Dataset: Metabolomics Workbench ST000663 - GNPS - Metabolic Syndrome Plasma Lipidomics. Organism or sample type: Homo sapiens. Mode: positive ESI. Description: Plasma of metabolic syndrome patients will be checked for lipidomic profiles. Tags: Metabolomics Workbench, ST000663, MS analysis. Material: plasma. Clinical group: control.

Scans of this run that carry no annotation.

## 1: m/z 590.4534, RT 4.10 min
mass 104.108 relInt 6 / mass 119.082 relInt 2 / mass 133.064 relInt 3 / mass 133.100 relInt 2 / mass 161.131 relInt 23 / mass 184.070 relInt 8 / mass 263.116 relInt 2 / mass 263.132 relInt 4 / mass 397.199 relInt 6 / mass 573.324 relInt 60 / mass 590.457 relInt 100

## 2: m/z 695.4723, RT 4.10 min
mass 163.110 relInt 3 / mass 219.174 relInt 100 / mass 283.237 relInt 6 / mass 579.537 relInt 3 / mass 580.540 relInt 5 / mass 580.551 relInt 28 / mass 678.429 relInt 9 / mass 678.454 relInt 41 / mass 678.485 relInt 9 / mass 695.476 relInt 74

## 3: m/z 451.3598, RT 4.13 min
mass 59.064 relInt 100 / mass 60.064 relInt 19 / mass 60.081 relInt 9 / mass 75.029 relInt 5 / mass 149.030 relInt 7 / mass 242.929 relInt 13 / mass 258.961 relInt 18 / mass 286.020 relInt 5 / mass 328.921 relInt 15 / mass 347.004 relInt 36 / mass 348.911 relInt 21 / mass 391.002 relInt 27 / mass 391.097 relInt 22 / mass 391.199 relInt 16 / mass 392.279 relInt 11 / mass 407.024 relInt 17 / mass 415.207 relInt 11 / mass 432.948 relInt 6

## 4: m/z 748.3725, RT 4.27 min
mass 219.174 relInt 11 / mass 220.179 relInt 10 / mass 221.181 relInt 4 / mass 294.090 relInt 3 / mass 322.122 relInt 3 / mass 323.183 relInt 2 / mass 340.128 relInt 2 / mass 341.094 relInt 3 / mass 353.189 relInt 2 / mass 378.185 relInt 5 / mass 448.229 relInt 3 / mass 478.241 relInt 1 / mass 486.149 relInt 4 / mass 542.205 relInt 15 / mass 730.471 relInt 1 / mass 731.467 relInt 1 / mass 731.484 relInt 2 / mass 748.374 relInt 100

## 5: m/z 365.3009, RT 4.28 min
mass 116.963 relInt 2 / mass 200.971 relInt 1 / mass 278.083 relInt 5 / mass 365.304 relInt 100

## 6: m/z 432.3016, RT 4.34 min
mass 119.087 relInt 26 / mass 133.085 relInt 8 / mass 135.082 relInt 12 / mass 159.116 relInt 6 / mass 161.142 relInt 5 / mass 174.148 relInt 13 / mass 175.152 relInt 10 / mass 281.136 relInt 6 / mass 283.996 relInt 8 / mass 298.300 relInt 8 / mass 325.216 relInt 8 / mass 340.239 relInt 17 / mass 341.308 relInt 35 / mass 397.323 relInt 5 / mass 415.209 relInt 53 / mass 415.253 relInt 35 / mass 415.325 relInt 27 / mass 432.300 relInt 100

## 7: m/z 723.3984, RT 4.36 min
mass 59.062 relInt 9 / mass 101.095 relInt 1 / mass 115.108 relInt 1 / mass 117.083 relInt 1 / mass 173.152 relInt 1 / mass 174.154 relInt 1 / mass 231.199 relInt 1 / mass 233.177 relInt 3 / mass 291.220 relInt 1 / mass 405.329 relInt 1 / mass 621.406 relInt 1 / mass 649.897 relInt 2 / mass 663.327 relInt 2 / mass 663.383 relInt 2 / mass 714.518 relInt 2 / mass 714.535 relInt 1 / mass 714.560 relInt 3 / mass 723.399 relInt 100

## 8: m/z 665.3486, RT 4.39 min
mass 119.084 relInt 31 / mass 133.065 relInt 19 / mass 173.152 relInt 5 / mass 207.117 relInt 4 / mass 235.155 relInt 10 / mass 237.165 relInt 50 / mass 249.129 relInt 3 / mass 263.129 relInt 12 / mass 279.116 relInt 12 / mass 395.176 relInt 5 / mass 411.177 relInt 12 / mass 413.202 relInt 3 / mass 429.193 relInt 6 / mass 480.888 relInt 4 / mass 531.275 relInt 4 / mass 545.181 relInt 4 / mass 621.039 relInt 6 / mass 665.347 relInt 100

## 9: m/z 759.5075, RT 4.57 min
mass 177.128 relInt 5 / mass 184.073 relInt 28 / mass 185.079 relInt 4 / mass 219.174 relInt 45 / mass 281.047 relInt 4 / mass 341.015 relInt 3 / mass 342.020 relInt 2 / mass 416.044 relInt 4 / mass 429.091 relInt 5 / mass 430.067 relInt 3 / mass 576.473 relInt 4 / mass 653.376 relInt 4 / mass 655.380 relInt 3 / mass 655.404 relInt 6 / mass 673.402 relInt 6 / mass 699.397 relInt 4 / mass 742.480 relInt 7 / mass 759.497 relInt 100

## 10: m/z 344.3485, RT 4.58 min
mass 98.982 relInt 2 / mass 133.082 relInt 3 / mass 152.067 relInt 3 / mass 153.068 relInt 3 / mass 168.060 relInt 3 / mass 215.023 relInt 9 / mass 228.093 relInt 2 / mass 233.034 relInt 7 / mass 251.048 relInt 7 / mass 291.198 relInt 4 / mass 327.001 relInt 8 / mass 327.079 relInt 100 / mass 327.202 relInt 20 / mass 344.350 relInt 72

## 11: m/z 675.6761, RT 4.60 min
mass 86.097 relInt 3 / mass 125.001 relInt 2 / mass 184.073 relInt 100 / mass 185.076 relInt 36 / mass 186.078 relInt 19 / mass 285.147 relInt 3 / mass 303.306 relInt 6 / mass 321.311 relInt 5 / mass 337.257 relInt 3 / mass 338.342 relInt 44 / mass 615.421 relInt 9 / mass 657.526 relInt 5 / mass 675.673 relInt 19

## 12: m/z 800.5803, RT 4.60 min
mass 149.022 relInt 4 / mass 167.041 relInt 2 / mass 184.073 relInt 26 / mass 391.280 relInt 5 / mass 391.301 relInt 2 / mass 392.289 relInt 11 / mass 393.289 relInt 10 / mass 413.260 relInt 3 / mass 414.279 relInt 3 / mass 740.473 relInt 2 / mass 782.508 relInt 2 / mass 782.564 relInt 76 / mass 800.580 relInt 100

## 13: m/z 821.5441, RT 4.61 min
mass 184.073 relInt 2 / mass 219.174 relInt 13 / mass 350.170 relInt 50 / mass 512.274 relInt 2 / mass 568.339 relInt 45 / mass 673.413 relInt 4 / mass 761.328 relInt 3 / mass 786.504 relInt 100 / mass 804.493 relInt 6 / mass 804.522 relInt 2 / mass 821.546 relInt 54

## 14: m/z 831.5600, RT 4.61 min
mass 184.075 relInt 4 / mass 219.174 relInt 14 / mass 231.173 relInt 25 / mass 441.300 relInt 6 / mass 460.147 relInt 5 / mass 516.215 relInt 4 / mass 572.284 relInt 2 / mass 572.520 relInt 4 / mass 625.394 relInt 4 / mass 628.348 relInt 4 / mass 734.576 relInt 6 / mass 769.429 relInt 5 / mass 771.460 relInt 3 / mass 771.497 relInt 3 / mass 796.533 relInt 5 / mass 814.479 relInt 2 / mass 814.528 relInt 7 / mass 831.561 relInt 100

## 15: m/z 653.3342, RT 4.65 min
mass 447.163 relInt 15 / mass 488.924 relInt 10 / mass 525.456 relInt 8 / mass 653.340 relInt 100

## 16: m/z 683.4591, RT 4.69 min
mass 133.063 relInt 7 / mass 223.048 relInt 7 / mass 293.209 relInt 8 / mass 500.442 relInt 66 / mass 500.464 relInt 18 / mass 510.191 relInt 25 / mass 511.194 relInt 52 / mass 549.069 relInt 8 / mass 566.228 relInt 11 / mass 567.256 relInt 12 / mass 622.316 relInt 52 / mass 622.343 relInt 20 / mass 623.305 relInt 90 / mass 624.431 relInt 100 / mass 664.374 relInt 17 / mass 666.278 relInt 17 / mass 666.321 relInt 25 / mass 683.453 relInt 8

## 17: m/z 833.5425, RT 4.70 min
mass 184.075 relInt 3 / mass 219.173 relInt 4 / mass 221.085 relInt 3 / mass 417.135 relInt 3 / mass 417.160 relInt 60 / mass 491.462 relInt 3 / mass 592.224 relInt 4 / mass 592.253 relInt 7 / mass 592.276 relInt 4 / mass 648.328 relInt 13 / mass 704.365 relInt 4 / mass 704.394 relInt 6 / mass 760.459 relInt 4 / mass 770.492 relInt 7 / mass 770.524 relInt 6 / mass 816.495 relInt 4 / mass 816.562 relInt 15 / mass 833.542 relInt 100

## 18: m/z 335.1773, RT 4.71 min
mass 149.023 relInt 25 / mass 222.794 relInt 5 / mass 222.899 relInt 5 / mass 223.145 relInt 2 / mass 227.176 relInt 14 / mass 271.197 relInt 3 / mass 271.212 relInt 10 / mass 279.114 relInt 23 / mass 283.148 relInt 10 / mass 335.178 relInt 100

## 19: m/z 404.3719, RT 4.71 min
mass 57.074 relInt 2 / mass 67.054 relInt 4 / mass 71.089 relInt 6 / mass 81.070 relInt 3 / mass 109.100 relInt 6 / mass 111.120 relInt 8 / mass 121.101 relInt 5 / mass 123.120 relInt 6 / mass 125.142 relInt 6 / mass 277.219 relInt 14 / mass 281.063 relInt 7 / mass 295.294 relInt 32 / mass 313.314 relInt 14 / mass 369.305 relInt 7 / mass 369.334 relInt 100 / mass 369.355 relInt 11 / mass 387.352 relInt 72 / mass 404.370 relInt 15

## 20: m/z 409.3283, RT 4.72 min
mass 57.074 relInt 8 / mass 71.091 relInt 3 / mass 72.092 relInt 5 / mass 113.134 relInt 3 / mass 149.023 relInt 100 / mass 150.026 relInt 50 / mass 167.036 relInt 34 / mass 168.037 relInt 17 / mass 280.156 relInt 3 / mass 391.255 relInt 6 / mass 391.289 relInt 6 / mass 392.290 relInt 52 / mass 409.327 relInt 47

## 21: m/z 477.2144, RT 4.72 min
mass 147.118 relInt 2 / mass 193.042 relInt 3 / mass 205.041 relInt 2 / mass 213.160 relInt 2 / mass 213.171 relInt 2 / mass 215.145 relInt 14 / mass 223.051 relInt 9 / mass 243.177 relInt 6 / mass 271.206 relInt 24 / mass 279.114 relInt 28 / mass 305.034 relInt 21 / mass 335.176 relInt 64 / mass 361.097 relInt 45 / mass 417.162 relInt 100 / mass 421.174 relInt 2

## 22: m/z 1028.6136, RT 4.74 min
mass 391.287 relInt 2 / mass 509.185 relInt 4 / mass 565.243 relInt 11 / mass 621.311 relInt 100 / mass 638.335 relInt 30 / mass 1028.615 relInt 9

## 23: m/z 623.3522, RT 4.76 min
mass 223.052 relInt 16 / mass 224.055 relInt 14 / mass 271.205 relInt 8 / mass 272.210 relInt 9 / mass 279.114 relInt 11 / mass 280.118 relInt 13 / mass 281.120 relInt 9 / mass 335.179 relInt 7 / mass 336.182 relInt 14 / mass 337.184 relInt 9 / mass 434.156 relInt 7 / mass 454.127 relInt 19 / mass 455.129 relInt 23 / mass 509.183 relInt 8 / mass 510.190 relInt 59 / mass 511.192 relInt 100 / mass 566.252 relInt 24 / mass 567.252 relInt 82

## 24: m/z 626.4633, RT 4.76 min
mass 223.058 relInt 4 / mass 282.123 relInt 2 / mass 432.028 relInt 3 / mass 433.404 relInt 100 / mass 457.419 relInt 7 / mass 498.384 relInt 2 / mass 510.192 relInt 11 / mass 514.201 relInt 2 / mass 566.242 relInt 4 / mass 566.260 relInt 12 / mass 570.262 relInt 3 / mass 573.412 relInt 14 / mass 609.435 relInt 7 / mass 626.465 relInt 26

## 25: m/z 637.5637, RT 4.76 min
mass 223.052 relInt 4 / mass 271.205 relInt 6 / mass 279.117 relInt 5 / mass 335.179 relInt 7 / mass 453.122 relInt 10 / mass 509.186 relInt 36 / mass 510.191 relInt 2 / mass 525.177 relInt 3 / mass 565.250 relInt 33 / mass 581.241 relInt 4 / mass 621.313 relInt 100 / mass 621.355 relInt 3

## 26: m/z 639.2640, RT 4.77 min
mass 215.143 relInt 2 / mass 223.053 relInt 8 / mass 224.056 relInt 3 / mass 271.206 relInt 5 / mass 272.210 relInt 5 / mass 279.115 relInt 8 / mass 280.118 relInt 5 / mass 335.178 relInt 8 / mass 336.181 relInt 8 / mass 397.060 relInt 2 / mass 453.123 relInt 10 / mass 454.127 relInt 11 / mass 509.185 relInt 28 / mass 510.189 relInt 33 / mass 565.248 relInt 13 / mass 566.251 relInt 33 / mass 621.309 relInt 27 / mass 622.312 relInt 100

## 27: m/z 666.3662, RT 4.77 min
mass 223.052 relInt 2 / mass 433.154 relInt 2 / mass 509.188 relInt 12 / mass 565.258 relInt 5 / mass 621.311 relInt 81 / mass 666.362 relInt 100

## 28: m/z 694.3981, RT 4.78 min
mass 74.065 relInt 1 / mass 74.098 relInt 14 / mass 184.073 relInt 4 / mass 271.205 relInt 2 / mass 509.179 relInt 6 / mass 565.253 relInt 2 / mass 579.508 relInt 2 / mass 579.533 relInt 12 / mass 621.307 relInt 30 / mass 694.404 relInt 100

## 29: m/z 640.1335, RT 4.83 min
mass 223.052 relInt 6 / mass 224.056 relInt 3 / mass 271.206 relInt 2 / mass 272.210 relInt 3 / mass 279.115 relInt 4 / mass 280.119 relInt 4 / mass 335.178 relInt 3 / mass 336.181 relInt 5 / mass 453.124 relInt 5 / mass 454.127 relInt 9 / mass 509.186 relInt 10 / mass 510.189 relInt 33 / mass 511.192 relInt 9 / mass 565.248 relInt 3 / mass 566.252 relInt 23 / mass 567.255 relInt 8 / mass 622.315 relInt 100 / mass 623.318 relInt 49

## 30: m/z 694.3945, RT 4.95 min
mass 74.100 relInt 11 / mass 174.153 relInt 2 / mass 407.257 relInt 3 / mass 484.060 relInt 4 / mass 579.537 relInt 97 / mass 621.308 relInt 4 / mass 632.188 relInt 7 / mass 634.150 relInt 3 / mass 677.372 relInt 27 / mass 694.394 relInt 100

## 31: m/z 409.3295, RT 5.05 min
mass 57.074 relInt 5 / mass 71.086 relInt 2 / mass 149.024 relInt 100 / mass 150.027 relInt 40 / mass 167.035 relInt 13 / mass 168.041 relInt 9 / mass 177.089 relInt 3 / mass 179.111 relInt 3 / mass 191.112 relInt 2 / mass 226.065 relInt 2 / mass 262.154 relInt 4 / mass 279.158 relInt 9 / mass 280.161 relInt 8 / mass 391.316 relInt 3 / mass 392.288 relInt 65 / mass 392.321 relInt 3

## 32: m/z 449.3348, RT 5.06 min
mass 59.063 relInt 100 / mass 325.233 relInt 5 / mass 431.373 relInt 2 / mass 449.338 relInt 84

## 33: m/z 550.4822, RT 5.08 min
mass 88.114 relInt 33 / mass 490.253 relInt 33 / mass 508.273 relInt 36 / mass 550.489 relInt 100

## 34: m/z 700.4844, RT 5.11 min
mass 184.073 relInt 100 / mass 184.095 relInt 9 / mass 185.086 relInt 5 / mass 514.458 relInt 13 / mass 514.476 relInt 23 / mass 515.463 relInt 23 / mass 516.454 relInt 8 / mass 516.474 relInt 4 / mass 517.462 relInt 10 / mass 638.451 relInt 28 / mass 640.444 relInt 3 / mass 640.471 relInt 36 / mass 641.459 relInt 94

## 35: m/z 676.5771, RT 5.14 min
mass 125.001 relInt 4 / mass 184.074 relInt 100 / mass 185.077 relInt 26 / mass 658.537 relInt 5 / mass 674.378 relInt 2

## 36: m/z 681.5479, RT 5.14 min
mass 184.074 relInt 4 / mass 185.076 relInt 2 / mass 280.264 relInt 1 / mass 331.133 relInt 2 / mass 387.194 relInt 3 / mass 433.150 relInt 3 / mass 468.457 relInt 3 / mass 474.477 relInt 1 / mass 492.479 relInt 2 / mass 498.485 relInt 18 / mass 516.498 relInt 1 / mass 561.338 relInt 1 / mass 583.270 relInt 1 / mass 621.322 relInt 3 / mass 622.475 relInt 36 / mass 639.323 relInt 14 / mass 664.452 relInt 2 / mass 681.552 relInt 100

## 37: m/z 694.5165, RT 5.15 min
mass 86.099 relInt 1 / mass 135.117 relInt 1 / mass 184.077 relInt 1 / mass 219.207 relInt 1 / mass 236.237 relInt 1 / mass 253.261 relInt 1 / mass 346.009 relInt 1 / mass 448.782 relInt 3 / mass 474.463 relInt 14 / mass 492.473 relInt 10 / mass 579.542 relInt 12 / mass 579.568 relInt 3 / mass 628.402 relInt 2 / mass 654.400 relInt 1 / mass 654.419 relInt 2 / mass 654.436 relInt 3 / mass 664.984 relInt 12 / mass 694.517 relInt 100

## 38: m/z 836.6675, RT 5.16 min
mass 165.090 relInt 73 / mass 429.372 relInt 100 / mass 446.390 relInt 12 / mass 446.419 relInt 4 / mass 492.465 relInt 5 / mass 492.483 relInt 10 / mass 493.479 relInt 21 / mass 494.488 relInt 22 / mass 510.480 relInt 8 / mass 656.531 relInt 5 / mass 714.485 relInt 9 / mass 774.510 relInt 9 / mass 776.450 relInt 5 / mass 776.486 relInt 35 / mass 776.520 relInt 4 / mass 801.590 relInt 6 / mass 818.593 relInt 55 / mass 836.667 relInt 40

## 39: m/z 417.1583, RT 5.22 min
mass 56.064 relInt 1 / mass 57.071 relInt 2 / mass 147.113 relInt 4 / mass 162.947 relInt 7 / mass 215.142 relInt 8 / mass 222.788 relInt 3 / mass 222.894 relInt 5 / mass 227.173 relInt 7 / mass 249.947 relInt 7 / mass 271.207 relInt 6 / mass 289.985 relInt 10 / mass 348.246 relInt 6 / mass 357.020 relInt 4 / mass 357.246 relInt 8 / mass 357.259 relInt 4 / mass 357.753 relInt 4 / mass 417.158 relInt 100

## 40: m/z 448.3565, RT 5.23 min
mass 57.072 relInt 2 / mass 134.074 relInt 3 / mass 137.092 relInt 3 / mass 149.025 relInt 3 / mass 149.051 relInt 4 / mass 165.089 relInt 23 / mass 166.094 relInt 31 / mass 167.095 relInt 19 / mass 170.081 relInt 4 / mass 181.011 relInt 5 / mass 192.114 relInt 21 / mass 297.280 relInt 20 / mass 370.260 relInt 4 / mass 413.306 relInt 2 / mass 430.370 relInt 9 / mass 431.338 relInt 9 / mass 431.381 relInt 27 / mass 448.355 relInt 100

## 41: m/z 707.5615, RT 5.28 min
mass 184.073 relInt 2 / mass 494.500 relInt 4 / mass 500.491 relInt 3 / mass 518.492 relInt 2 / mass 524.503 relInt 17 / mass 648.498 relInt 33 / mass 705.322 relInt 1 / mass 707.570 relInt 100

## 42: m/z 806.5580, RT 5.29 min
mass 184.074 relInt 22 / mass 222.090 relInt 2 / mass 354.137 relInt 2 / mass 478.329 relInt 1 / mass 537.344 relInt 5 / mass 550.354 relInt 4 / mass 603.533 relInt 2 / mass 606.411 relInt 2 / mass 621.440 relInt 5 / mass 621.547 relInt 3 / mass 650.443 relInt 6 / mass 661.474 relInt 22 / mass 662.468 relInt 3 / mass 676.455 relInt 1 / mass 724.553 relInt 2 / mass 748.551 relInt 6 / mass 760.554 relInt 1 / mass 806.557 relInt 100

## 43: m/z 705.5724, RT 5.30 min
mass 86.098 relInt 2 / mass 125.002 relInt 3 / mass 184.074 relInt 82 / mass 185.077 relInt 24 / mass 186.078 relInt 22 / mass 187.082 relInt 7 / mass 648.497 relInt 7 / mass 649.493 relInt 2 / mass 687.538 relInt 2 / mass 701.564 relInt 10 / mass 702.568 relInt 8 / mass 705.568 relInt 100

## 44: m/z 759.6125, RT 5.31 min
mass 184.074 relInt 26 / mass 701.561 relInt 100

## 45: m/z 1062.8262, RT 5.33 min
mass 184.074 relInt 12 / mass 540.471 relInt 3 / mass 664.443 relInt 3 / mass 664.472 relInt 4 / mass 699.319 relInt 2 / mass 701.561 relInt 83 / mass 702.569 relInt 4 / mass 712.536 relInt 4 / mass 723.541 relInt 65 / mass 724.541 relInt 8 / mass 1062.822 relInt 100

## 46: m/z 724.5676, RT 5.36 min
mass 540.476 relInt 14 / mass 541.480 relInt 65 / mass 664.471 relInt 12 / mass 665.471 relInt 100

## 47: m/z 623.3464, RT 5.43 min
mass 239.082 relInt 1 / mass 415.176 relInt 2 / mass 416.194 relInt 11 / mass 621.341 relInt 5 / mass 623.352 relInt 100

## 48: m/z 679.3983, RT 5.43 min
mass 59.063 relInt 9 / mass 124.997 relInt 1 / mass 184.073 relInt 15 / mass 185.073 relInt 2 / mass 185.079 relInt 1 / mass 186.083 relInt 2 / mass 621.326 relInt 1 / mass 621.349 relInt 12 / mass 679.402 relInt 100

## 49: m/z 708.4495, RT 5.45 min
mass 88.113 relInt 36 / mass 184.071 relInt 27 / mass 186.076 relInt 6 / mass 488.479 relInt 8 / mass 506.490 relInt 10 / mass 506.507 relInt 7 / mass 525.513 relInt 6 / mass 567.443 relInt 10 / mass 621.348 relInt 20 / mass 649.483 relInt 6 / mass 649.511 relInt 6 / mass 652.461 relInt 6 / mass 668.423 relInt 10 / mass 678.992 relInt 10 / mass 679.012 relInt 4 / mass 689.559 relInt 24 / mass 704.533 relInt 13 / mass 708.454 relInt 100

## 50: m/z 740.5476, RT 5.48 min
mass 88.112 relInt 13 / mass 165.105 relInt 4 / mass 184.072 relInt 35 / mass 459.246 relInt 3 / mass 740.551 relInt 100

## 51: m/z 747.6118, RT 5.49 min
mass 184.072 relInt 33 / mass 689.558 relInt 100 / mass 747.604 relInt 24

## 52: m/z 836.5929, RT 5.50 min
mass 165.090 relInt 26 / mass 184.072 relInt 15 / mass 429.371 relInt 41 / mass 446.403 relInt 6 / mass 502.269 relInt 2 / mass 759.485 relInt 2 / mass 776.512 relInt 6 / mass 777.448 relInt 6 / mass 778.541 relInt 100 / mass 804.552 relInt 3 / mass 806.531 relInt 3 / mass 819.549 relInt 3 / mass 836.594 relInt 44

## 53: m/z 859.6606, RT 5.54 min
mass 184.073 relInt 12 / mass 413.266 relInt 89 / mass 469.363 relInt 16 / mass 623.500 relInt 4 / mass 799.530 relInt 2 / mass 859.656 relInt 100

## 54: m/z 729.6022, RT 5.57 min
mass 125.006 relInt 3 / mass 184.074 relInt 100 / mass 185.078 relInt 28 / mass 186.079 relInt 11 / mass 711.579 relInt 3 / mass 727.214 relInt 2

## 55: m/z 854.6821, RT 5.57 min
mass 149.024 relInt 19 / mass 167.036 relInt 7 / mass 184.072 relInt 6 / mass 261.143 relInt 6 / mass 279.165 relInt 10 / mass 391.286 relInt 100 / mass 408.311 relInt 5 / mass 429.374 relInt 34 / mass 447.354 relInt 4 / mass 506.275 relInt 2 / mass 577.518 relInt 4 / mass 709.448 relInt 3 / mass 755.573 relInt 3 / mass 794.496 relInt 4 / mass 810.496 relInt 10 / mass 854.695 relInt 9

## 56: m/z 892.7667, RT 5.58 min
mass 165.092 relInt 6 / mass 327.290 relInt 4 / mass 328.297 relInt 3 / mass 429.373 relInt 14 / mass 446.403 relInt 3 / mass 613.524 relInt 23 / mass 614.525 relInt 35 / mass 615.527 relInt 100 / mass 805.556 relInt 7 / mass 875.559 relInt 21 / mass 892.775 relInt 4

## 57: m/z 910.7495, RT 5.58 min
mass 289.184 relInt 3 / mass 429.374 relInt 100 / mass 447.352 relInt 32 / mass 464.413 relInt 5 / mass 569.476 relInt 2 / mass 693.454 relInt 3 / mass 736.546 relInt 2 / mass 752.531 relInt 11 / mass 828.510 relInt 4 / mass 893.751 relInt 9

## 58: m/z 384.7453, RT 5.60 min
mass 67.059 relInt 10 / mass 119.086 relInt 10 / mass 163.013 relInt 8 / mass 267.163 relInt 26 / mass 319.190 relInt 100 / mass 337.208 relInt 45 / mass 366.319 relInt 37 / mass 367.270 relInt 24 / mass 384.747 relInt 25

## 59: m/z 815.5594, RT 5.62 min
mass 184.072 relInt 5 / mass 219.175 relInt 34 / mass 233.191 relInt 14 / mass 362.174 relInt 4 / mass 502.319 relInt 1 / mass 599.501 relInt 4 / mass 609.284 relInt 2 / mass 728.580 relInt 3 / mass 752.530 relInt 4 / mass 753.516 relInt 4 / mass 756.449 relInt 3 / mass 756.559 relInt 3 / mass 757.534 relInt 6 / mass 757.558 relInt 12 / mass 767.472 relInt 2 / mass 798.543 relInt 14 / mass 802.548 relInt 2 / mass 815.559 relInt 100

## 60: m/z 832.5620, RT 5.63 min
mass 184.073 relInt 18 / mass 185.076 relInt 2 / mass 222.096 relInt 2 / mass 563.364 relInt 3 / mass 647.436 relInt 3 / mass 647.460 relInt 3 / mass 647.558 relInt 3 / mass 649.508 relInt 2 / mass 676.454 relInt 3 / mass 687.483 relInt 8 / mass 730.542 relInt 5 / mass 731.543 relInt 5 / mass 753.509 relInt 2 / mass 772.480 relInt 4 / mass 774.553 relInt 2 / mass 786.567 relInt 3 / mass 788.500 relInt 4 / mass 832.573 relInt 100
